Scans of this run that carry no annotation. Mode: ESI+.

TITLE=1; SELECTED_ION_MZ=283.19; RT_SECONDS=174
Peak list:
165.1995: 4
177.1176: 6
181.1390: 7
193.2149: 6
195.1108: 6
203.2091: 6
219.1786: 11
221.2271: 5
223.1759: 15
237.1747: 20
239.1947: 10
247.1791: 31
265.1963: 100

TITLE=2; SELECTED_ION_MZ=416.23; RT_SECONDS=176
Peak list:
123.1083: 12
176.0363: 5
202.1181: 94
216.1346: 100
284.1953: 9
298.2823: 7
359.1722: 8
360.2144: 8
371.2597: 6
381.2588: 10
397.2619: 7
398.3181: 23
399.2536: 55

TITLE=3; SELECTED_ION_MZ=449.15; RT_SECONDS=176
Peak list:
155.0095: 4
260.9909: 7
337.0224: 26
393.0848: 100
449.1466: 30

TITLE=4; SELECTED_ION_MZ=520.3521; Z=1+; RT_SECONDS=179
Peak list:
419.2744: 14
474.7309: 10
475.3356: 100
502.3214: 7
503.3246: 48

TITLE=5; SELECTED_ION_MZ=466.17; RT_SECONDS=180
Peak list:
420.3598: 4
447.3652: 8
448.4437: 36
449.2508: 100
457.4167: 46
458.2716: 5

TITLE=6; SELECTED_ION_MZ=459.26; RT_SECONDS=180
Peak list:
347.1394: 12
403.2021: 100
459.2645: 27

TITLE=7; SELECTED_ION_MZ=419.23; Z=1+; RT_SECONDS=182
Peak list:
251.0458: 32
307.1083: 100
363.1705: 87
419.2307: 6

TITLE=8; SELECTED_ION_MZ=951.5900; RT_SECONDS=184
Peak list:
251.0054: 10
252.0117: 5
307.1076: 14
308.1210: 10
363.1664: 53
364.1586: 50
365.1309: 20
419.2183: 42
420.2339: 52
421.2119: 22
475.3480: 66
476.3008: 100
477.2811: 55

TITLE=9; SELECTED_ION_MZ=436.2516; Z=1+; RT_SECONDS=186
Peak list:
95.1060: 9
97.1026: 26
99.1119: 58
101.0479: 16
109.0725: 12
111.0835: 23
113.0179: 46
115.1458: 15
121.1411: 10
123.0511: 31
125.1155: 13
137.1199: 8
139.1382: 9
141.0625: 14
153.0848: 8
155.1821: 9
157.0849: 44
169.1542: 10
171.1843: 8
197.2233: 6
229.0348: 8
306.1912: 17
348.2837: 6
373.2852: 8
376.3515: 12
379.2432: 14
380.2203: 65
385.1763: 17
390.2648: 14
391.4316: 21
400.2932: 8
401.2712: 39
417.3792: 18
418.3032: 100
419.2505: 89
428.2682: 12

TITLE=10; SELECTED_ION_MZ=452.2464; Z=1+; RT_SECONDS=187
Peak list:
99.0754: 20
101.0307: 7
113.0336: 19
115.1560: 6
123.1274: 10
131.1091: 5
137.0452: 4
157.0918: 12
396.2394: 6
401.2909: 6
406.3859: 4
407.3729: 9
416.3715: 6
417.3141: 12
420.3051: 4
433.3658: 7
434.3601: 49
435.3795: 100
443.7333: 40

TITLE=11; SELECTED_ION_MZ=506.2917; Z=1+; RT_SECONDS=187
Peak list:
99.0206: 14
109.1207: 7
110.9971: 16
113.0863: 20
115.0327: 11
123.0677: 29
125.0586: 8
127.0721: 7
137.1077: 11
139.1561: 8
141.1230: 9
153.0896: 7
157.0802: 37
165.0919: 6
169.0840: 16
171.1406: 8
181.2018: 8
215.1209: 11
241.1579: 9
243.1730: 6
262.1588: 7
333.3596: 6
376.2240: 35
379.1979: 6
431.0162: 17
439.2664: 23
443.4223: 10
450.2350: 13
455.2161: 25
461.2540: 8
471.2369: 59
474.2581: 6
487.4543: 8
488.5979: 93
489.2788: 100
497.7443: 65

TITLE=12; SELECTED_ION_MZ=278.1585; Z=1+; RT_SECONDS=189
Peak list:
115.1468: 23
125.0839: 17
143.1664: 9
164.1798: 21
165.1374: 5
173.2071: 4
177.1456: 7
187.1169: 9
188.1264: 5
207.0635: 5
215.1204: 31
218.2442: 13
232.1941: 5
236.1444: 8
243.1253: 54
250.1517: 14
260.1605: 100
261.2027: 50

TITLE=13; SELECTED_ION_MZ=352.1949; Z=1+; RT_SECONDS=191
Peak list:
97.0793: 12
99.1256: 10
101.0903: 10
109.0532: 4
113.0599: 12
115.0069: 5
121.0666: 14
123.0703: 10
125.0485: 4
130.9958: 5
155.1573: 5
204.1252: 6
222.0931: 16
278.2883: 8
289.0980: 14
306.3393: 7
316.2492: 5
317.1376: 11
334.1725: 100
335.2076: 18

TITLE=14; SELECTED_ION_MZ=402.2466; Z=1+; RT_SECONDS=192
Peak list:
97.1011: 6
99.0590: 8
113.1278: 4
123.0671: 6
157.1196: 4
325.1811: 9
357.2550: 7
367.2548: 18
384.4603: 18
385.2350: 100
394.4237: 6

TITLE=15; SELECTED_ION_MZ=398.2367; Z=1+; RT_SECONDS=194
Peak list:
97.1080: 8
111.1318: 7
113.1552: 5
123.0023: 8
155.1574: 4
160.1226: 13
226.1398: 4
279.2840: 6
289.0597: 4
295.2518: 17
329.2739: 22
335.3908: 6
338.3594: 5
353.3265: 15
354.2101: 5
355.2902: 5
362.2432: 14
363.1857: 100
366.2991: 10
367.3233: 4
370.7481: 6
380.2250: 93
381.1911: 68
389.1610: 5
390.1874: 37

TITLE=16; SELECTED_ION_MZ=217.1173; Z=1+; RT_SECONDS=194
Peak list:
83.0499: 39
98.0939: 100
99.0272: 5
111.1438: 10
113.0700: 46
138.0665: 66
153.1854: 9
154.1491: 6
155.1129: 35
156.1244: 55
170.1931: 5
172.0943: 33
187.1107: 52
189.2398: 4
199.1482: 22
200.2008: 10

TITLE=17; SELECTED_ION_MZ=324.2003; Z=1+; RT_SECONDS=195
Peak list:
240.1532: 5
264.2212: 5
266.1546: 5
278.1976: 7
279.3129: 10
282.2919: 4
288.2133: 10
289.1698: 26
296.2182: 8
306.1948: 100
307.1816: 19
316.2787: 19

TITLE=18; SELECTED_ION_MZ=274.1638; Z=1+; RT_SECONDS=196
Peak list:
101.0591: 13
109.0644: 7
111.0434: 15
111.0799: 27
113.0591: 41
147.1165: 6
151.1112: 5
165.1268: 5
169.1218: 14
175.1114: 7
183.1375: 10
193.1216: 67
203.1059: 7
211.1321: 51
221.1165: 57
239.1270: 100
257.1374: 29

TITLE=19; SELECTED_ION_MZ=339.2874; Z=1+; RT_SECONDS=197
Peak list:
81.0746: 17
83.0963: 11
93.0026: 5
95.0926: 21
97.0782: 15
107.1118: 5
109.0751: 17
111.1301: 11
121.0743: 23
125.1019: 6
135.0815: 28
137.0725: 5
149.0981: 19
151.1765: 9
153.0973: 7
163.1215: 12
165.2037: 7
191.2295: 7
205.1356: 4
247.2222: 51
265.2858: 100
279.2538: 6
293.2590: 6
303.3331: 6
321.2295: 59

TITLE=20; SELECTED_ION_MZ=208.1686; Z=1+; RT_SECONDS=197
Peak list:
93.0691: 6
95.0848: 6
96.0802: 7
98.0958: 36
107.0850: 7
110.0958: 12
121.1006: 7
124.1116: 23
126.0908: 95
132.1014: 32
138.1272: 20
146.1170: 6
163.1475: 8
180.0776: 5
180.1740: 100
190.1217: 10
190.1580: 7

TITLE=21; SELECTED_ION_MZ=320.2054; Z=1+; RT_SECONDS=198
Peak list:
97.0050: 11
99.1161: 10
101.0942: 4
113.0945: 21
115.1160: 5
123.0926: 11
125.1151: 4
127.0235: 9
139.0540: 14
157.1965: 5
167.0959: 9
169.1515: 4
185.1264: 27
195.1541: 7
227.1266: 13
235.1598: 15
245.2432: 10
249.0891: 4
267.1188: 7
285.1241: 50
292.2782: 4
302.2371: 64
303.1858: 100

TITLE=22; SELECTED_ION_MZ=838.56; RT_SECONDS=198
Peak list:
199.1803: 23
243.1148: 4
309.3527: 5
331.3243: 9
375.3289: 5
577.5188: 5
665.4133: 9
683.5052: 6
727.5400: 4
728.7203: 4
753.5419: 7
771.4861: 100
775.6835: 4
785.6539: 5
803.5350: 25
806.6048: 8
820.6980: 24
821.5959: 64

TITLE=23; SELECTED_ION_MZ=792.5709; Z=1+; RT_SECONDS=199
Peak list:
255.1913: 6
311.2998: 11
317.1483: 6
339.3240: 10
361.2220: 6
432.3066: 13
476.2076: 5
578.3881: 5
583.4059: 7
604.4318: 6
605.6277: 7
607.6196: 7
609.6808: 5
625.4974: 5
651.5958: 5
662.4669: 8
665.4763: 5
679.5685: 6
680.6665: 10
683.2984: 22
707.5887: 7
711.5249: 5
721.5780: 6
725.2947: 22
729.3276: 23
734.2281: 8
739.4956: 16
746.5626: 6
747.5070: 12
756.7989: 16
757.4985: 100
760.4324: 13
774.4291: 69
775.4485: 99
776.2617: 7
784.0485: 7

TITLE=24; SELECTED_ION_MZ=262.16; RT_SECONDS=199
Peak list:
97.0824: 5
99.0125: 6
109.1206: 4
113.0371: 4
127.0473: 6
185.0619: 5
217.0881: 100
227.0092: 30
234.1589: 6
244.1737: 16
245.1311: 32

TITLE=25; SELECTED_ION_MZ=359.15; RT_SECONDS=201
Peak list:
97.1283: 12
105.1184: 7
109.1323: 5
127.1214: 32
145.1302: 20
201.1005: 4
219.1327: 8
231.1371: 9
249.1837: 35
251.1130: 100
267.1040: 49
341.1968: 40

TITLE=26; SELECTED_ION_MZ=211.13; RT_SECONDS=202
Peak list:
147.1708: 39
151.1104: 11
153.1296: 6
165.1860: 7
169.1561: 9
175.1272: 14
193.1227: 100
194.1463: 4

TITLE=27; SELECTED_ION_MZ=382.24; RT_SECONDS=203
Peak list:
97.1232: 6
99.0655: 4
123.0684: 7
241.2562: 7
263.2096: 6
285.3425: 6
294.2409: 5
322.2668: 6
324.3452: 5
336.3034: 5
337.2759: 5
346.3462: 12
347.2865: 10
350.3253: 15
363.3714: 5
364.3151: 100
365.2618: 31

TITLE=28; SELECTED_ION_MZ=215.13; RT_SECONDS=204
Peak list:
74.0848: 9
95.1082: 13
97.1001: 100
99.0424: 8
109.1442: 5
115.1213: 6
121.1098: 16
123.0884: 55
137.1210: 8
138.0680: 5
139.0452: 6
141.0924: 6
155.1226: 17
156.1405: 6
157.0817: 13
158.0459: 7
159.0717: 12
168.1441: 6
169.1383: 8
173.1588: 7
179.1761: 13
180.1541: 10
181.1249: 18
183.1551: 9
187.1214: 17
197.1438: 78
198.1336: 27

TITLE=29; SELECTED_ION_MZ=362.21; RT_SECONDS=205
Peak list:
95.1228: 5
97.0978: 17
99.0784: 23
101.0909: 9
109.0859: 6
111.1436: 10
113.0360: 20
115.0865: 10
123.0890: 14
137.1457: 6
139.0744: 5
141.1690: 6
157.0379: 14
169.2087: 5
171.2223: 5
181.2353: 5
215.1302: 4
221.1319: 5
232.2346: 5
253.2291: 5
261.1743: 5
269.2398: 5
270.2270: 6
279.1207: 7
295.1625: 5
327.1887: 13
330.3001: 4
334.3388: 4
343.3193: 10
344.3444: 72
345.1983: 100

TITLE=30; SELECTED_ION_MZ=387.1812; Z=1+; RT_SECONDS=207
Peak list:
105.0963: 100
119.0465: 7
127.0194: 16
145.0452: 4
233.0864: 5
263.0911: 14
265.1060: 9
281.1124: 43
369.1954: 5

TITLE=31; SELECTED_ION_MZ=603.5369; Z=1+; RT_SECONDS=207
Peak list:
135.0883: 6
149.1734: 7
228.2333: 7
247.2700: 16
265.2818: 78
321.3346: 23
339.4109: 9
341.3376: 25
529.5695: 13
543.3428: 25
547.6950: 4
567.4598: 4
568.4294: 8
585.5123: 26
586.3613: 100
587.3429: 14
594.9394: 10

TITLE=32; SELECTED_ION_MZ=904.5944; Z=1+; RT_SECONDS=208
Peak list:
199.2267: 8
213.1750: 12
236.1027: 7
323.2871: 36
439.1749: 7
529.4355: 10
544.4284: 11
599.6114: 8
603.6652: 11
605.6154: 19
620.3251: 8
625.5590: 15
627.6189: 36
643.5280: 13
644.6178: 21
662.6330: 7
743.4528: 7
762.8174: 9
774.3720: 7
795.3152: 8
802.2636: 10
809.5670: 10
826.6418: 10
830.3298: 8
832.4298: 7
844.5411: 16
846.7776: 8
851.5861: 53
855.6784: 8
869.0582: 42
869.7519: 96
872.6182: 27
876.7748: 7
877.9528: 7
886.7006: 100
887.6861: 94

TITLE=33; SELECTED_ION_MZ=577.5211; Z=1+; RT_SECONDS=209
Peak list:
121.1102: 8
123.1133: 8
135.1572: 10
137.0958: 9
151.1266: 9
165.2068: 10
187.1903: 9
201.1572: 52
202.1268: 82
221.1529: 9
237.2498: 15
239.2522: 50
247.2813: 18
265.2677: 98
266.3200: 8
321.3288: 40
339.3489: 12
340.3589: 14
341.3320: 23
376.3051: 32
377.3463: 12
465.4898: 12
476.7527: 8
503.5598: 27
505.1271: 11
517.3262: 51
531.3961: 9
532.3782: 9
541.3824: 13
542.3846: 21
545.3815: 18
558.7113: 13
559.4843: 100
560.3888: 82
568.3887: 19
569.1351: 49

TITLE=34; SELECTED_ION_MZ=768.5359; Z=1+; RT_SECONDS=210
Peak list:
376.2824: 9
393.2820: 17
750.9316: 15
751.6182: 100

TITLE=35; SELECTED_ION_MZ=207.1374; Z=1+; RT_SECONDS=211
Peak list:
95.0486: 3
105.0693: 1
107.0486: 3
119.0849: 1
121.0643: 3
123.0437: 3
123.0799: 4
133.0644: 2
133.1008: 2
135.0800: 8
137.0594: 1
137.0959: 1
147.0801: 2
149.0956: 15
151.0748: 15
151.1114: 1
161.0956: 9
161.1320: 1
163.1113: 6
165.0905: 7
165.1270: 1
178.0983: 1
179.1060: 4
189.0904: 4
189.1269: 4
207.1372: 100

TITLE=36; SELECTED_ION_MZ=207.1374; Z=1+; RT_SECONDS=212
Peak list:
131.1069: 11
133.0951: 11
135.1450: 8
137.1420: 6
145.1050: 6
149.1711: 37
151.1390: 42
161.2055: 24
163.1445: 16
165.1346: 23
171.1375: 4
175.2285: 6
179.0871: 17
188.1810: 6
189.1726: 100

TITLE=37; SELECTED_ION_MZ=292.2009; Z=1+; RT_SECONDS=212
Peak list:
131.0941: 42
169.1461: 7
209.2438: 90
210.2680: 37
233.2669: 10
257.2209: 16
260.1383: 5
275.2413: 100

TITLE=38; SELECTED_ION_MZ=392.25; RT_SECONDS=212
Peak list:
308.1955: 100
374.2422: 50
392.2526: 49

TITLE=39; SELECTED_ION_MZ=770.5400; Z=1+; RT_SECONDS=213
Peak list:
376.3822: 8
377.4349: 7
378.3229: 5
392.1919: 5
393.3333: 8
394.2623: 14
395.3331: 17
629.4980: 8
698.2957: 5
699.3680: 5
703.4713: 11
717.5602: 5
735.3704: 21
738.1845: 5
752.5903: 23
753.5461: 100

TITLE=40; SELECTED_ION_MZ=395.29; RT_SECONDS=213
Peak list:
190.1660: 6
309.1938: 7
310.2000: 14
311.2035: 35
377.2508: 14
378.2645: 100

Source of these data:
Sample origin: Homo sapiens
Mass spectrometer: LTQ Orbitrap Velos
Material: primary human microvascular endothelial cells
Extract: MPLEx chloroform phase (lipids)
Method: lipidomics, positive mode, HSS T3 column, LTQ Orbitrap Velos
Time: 0 h
Treatment: icMERS-CoV infection
Data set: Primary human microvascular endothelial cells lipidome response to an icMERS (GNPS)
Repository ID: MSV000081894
